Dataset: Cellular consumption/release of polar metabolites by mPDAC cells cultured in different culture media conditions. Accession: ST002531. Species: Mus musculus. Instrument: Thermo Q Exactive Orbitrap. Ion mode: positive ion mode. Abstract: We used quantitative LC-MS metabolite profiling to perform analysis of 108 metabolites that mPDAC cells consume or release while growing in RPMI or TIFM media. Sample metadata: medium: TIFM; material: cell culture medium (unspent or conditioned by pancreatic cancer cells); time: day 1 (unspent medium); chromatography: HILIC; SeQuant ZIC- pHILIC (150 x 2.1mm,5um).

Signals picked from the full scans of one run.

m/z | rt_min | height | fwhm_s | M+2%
159.497 | 0.37 | 4.0e4 | 16 | -
161.097 | 0.63 | 7.5e4 | 103 | -
170.166 | 0.69 | 3.8e4 | 43 | -
159.496 | 0.79 | 4.0e4 | 16 | -
133.064 | 0.83 | 4.0e4 | 12 | -
185.202 | 0.87 | 4.4e4 | 57 | -
224.129 | 0.95 | 3.8e4 | 84 | -
159.498 | 0.97 | 3.9e4 | 16 | -
354.337 | 1.34 | 2.8e5 | 100 | -
171.186 | 1.42 | 7.6e4 | 50 | -
234.918 | 1.58 | 6.4e4 | 100 | -
133.064 | 1.58 | 4.0e4 | 9 | -
144.983 | 1.62 | 6.5e5 | 102 | -
146.981 | 1.70 | 2.7e5 | 103 | -
194.085 | 1.74 | 7.4e5 | 8 | -
591.498 | 1.74 | 3.3e5 | 7 | -
72.702 | 1.76 | 9.3e5 | 4 | -
792.627 | 1.76 | 4.1e5 | 14 | -
848.699 | 1.76 | 3.1e5 | 7 | -
72.814 | 1.78 | 4.5e5 | 8 | -
846.683 | 1.78 | 4.3e5 | 11 | -
802.662 | 1.78 | 3.3e5 | 6 | -
157.170 | 1.78 | 3.0e5 | 30 | -
644.646 | 1.80 | 4.9e5 | 9 | -
388.343 | 1.80 | 4.8e5 | 16 | -
70.925 | 1.80 | 4.5e5 | 9 | -
553.775 | 1.80 | 4.3e5 | 7 | -
804.679 | 1.80 | 4.3e5 | 5 | -
536.167 | 1.80 | 3.6e5 | 7 | -
206.679 | 1.80 | 2.7e5 | 6 | -
91.969 | 1.80 | 2.7e5 | 5 | -
531.275 | 1.80 | 2.5e5 | 6 | -
419.317 | 1.82 | 1.0e6 | 15 | -
674.684 | 1.82 | 9.1e5 | 12 | -
79.511 | 1.82 | 8.0e5 | 7 | -
798.634 | 1.82 | 7.3e5 | 23 | -
643.635 | 1.82 | 6.9e5 | 12 | -
758.222 | 1.82 | 5.2e5 | 15 | -
806.696 | 1.82 | 4.9e5 | 11 | -
515.415 | 1.82 | 4.7e5 | 21 | -
